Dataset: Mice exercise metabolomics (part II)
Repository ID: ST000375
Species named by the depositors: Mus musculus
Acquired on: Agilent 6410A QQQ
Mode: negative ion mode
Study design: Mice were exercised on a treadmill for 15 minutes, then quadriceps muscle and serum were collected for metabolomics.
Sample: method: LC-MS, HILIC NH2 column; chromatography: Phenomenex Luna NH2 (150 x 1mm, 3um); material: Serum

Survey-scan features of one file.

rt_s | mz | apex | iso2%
857 | 880.023 | 1.2e3 | -
857 | 214.920 | 1.0e3 | -
857 | 171.140 | 9.5e2 | -
858 | 461.280 | 9.1e2 | -
858 | 390.256 | 7.6e2 | -
858 | 209.070 | 7.2e2 | -
862 | 285.102 | 1.6e3 | -
862 | 134.897 | 1.1e3 | -
862 | 261.057 | 1.0e3 | -
862 | 417.078 | 7.9e2 | -
863 | 261.061 | 1.1e3 | -
864 | 172.832 | 1.6e3 | -
864 | 449.293 | 1.1e3 | -
866 | 214.917 | 1.2e3 | -
866 | 272.888 | 1.2e3 | -
866 | 134.974 | 7.3e2 | -
867 | 268.907 | 8.7e2 | -
868 | 141.019 | 1.5e3 | -
868 | 196.905 | 1.0e3 | -
868 | 417.072 | 1.0e3 | -
868 | 132.997 | 9.0e2 | -
868 | 581.366 | 8.4e2 | -
868 | 447.278 | 7.9e2 | -
868 | 259.818 | 7.7e2 | -
868 | 163.840 | 6.8e2 | -
869 | 310.905 | 1.3e3 | -
869 | 227.203 | 7.5e2 | -
870 | 132.871 | 9.5e2 | -
870 | 345.093 | 8.2e2 | -
871 | 489.283 | 1.2e3 | -
871 | 407.277 | 6.8e2 | -
872 | 176.047 | 1.5e3 | -
872 | 221.845 | 1.1e3 | -
872 | 501.270 | 6.9e2 | -
874 | 283.264 | 1.8e3 | -
875 | 162.840 | 1.6e3 | -
875 | 290.909 | 8.1e2 | -
875 | 447.271 | 8.0e2 | -
877 | 219.846 | 1.6e3 | -
878 | 168.838 | 1.0e3 | -
878 | 461.279 | 1.0e3 | -
878 | 581.372 | 9.0e2 | -
879 | 198.958 | 1.0e3 | -
879 | 259.816 | 7.7e2 | -
879 | 156.948 | 7.3e2 | -
879 | 164.838 | 6.9e2 | -
880 | 635.358 | 9.6e2 | -
880 | 129.094 | 6.9e2 | -
881 | 136.939 | 1.8e3 | -
881 | 219.850 | 1.5e3 | -
881 | 449.292 | 1.2e3 | -
881 | 193.055 | 1.0e3 | -
881 | 327.019 | 8.0e2 | -
882 | 255.826 | 1.7e3 | -
882 | 171.144 | 1.2e3 | -
882 | 168.842 | 9.3e2 | -
882 | 1031.976 | 8.1e2 | -
882 | 257.928 | 7.6e2 | -
882 | 501.273 | 7.3e2 | -
883 | 289.913 | 8.7e2 | -
884 | 272.886 | 8.1e2 | -
884 | 130.993 | 7.5e2 | -
884 | 444.243 | 7.4e2 | -
884 | 505.275 | 6.9e2 | -
885 | 325.020 | 1.6e3 | -
886 | 268.903 | 1.0e3 | -
887 | 161.845 | 1.8e3 | -
887 | 292.894 | 1.7e3 | -
888 | 176.984 | 7.9e2 | -
888 | 163.840 | 7.2e2 | -
889 | 366.888 | 1.1e3 | -
890 | 336.900 | 1.5e3 | -
890 | 503.279 | 1.2e3 | -
890 | 289.908 | 9.9e2 | -
895 | 174.968 | 1.5e3 | -
895 | 176.058 | 1.5e3 | -
895 | 134.903 | 1.0e3 | -
896 | 581.372 | 9.3e2 | -
896 | 488.296 | 7.9e2 | -
897 | 635.364 | 1.1e3 | -
898 | 1040.038 | 1.6e3 | -
898 | 292.897 | 1.6e3 | -
898 | 1031.978 | 8.8e2 | -
899 | 325.021 | 1.7e3 | -
899 | 159.847 | 1.5e3 | -
899 | 958.973 | 1.1e3 | -
899 | 290.907 | 8.3e2 | -
899 | 122.970 | 8.3e2 | -
900 | 176.048 | 1.4e3 | -
900 | 449.291 | 1.1e3 | -
900 | 274.054 | 7.5e2 | -
901 | 163.844 | 7.0e2 | -
901 | 212.935 | 7.0e2 | -
902 | 292.893 | 1.4e3 | -
902 | 503.279 | 1.1e3 | -
902 | 171.140 | 9.0e2 | -
902 | 284.269 | 7.5e2 | -
902 | 155.952 | 7.3e2 | -
903 | 195.813 | 1.7e3 | -
903 | 170.836 | 1.5e3 | -
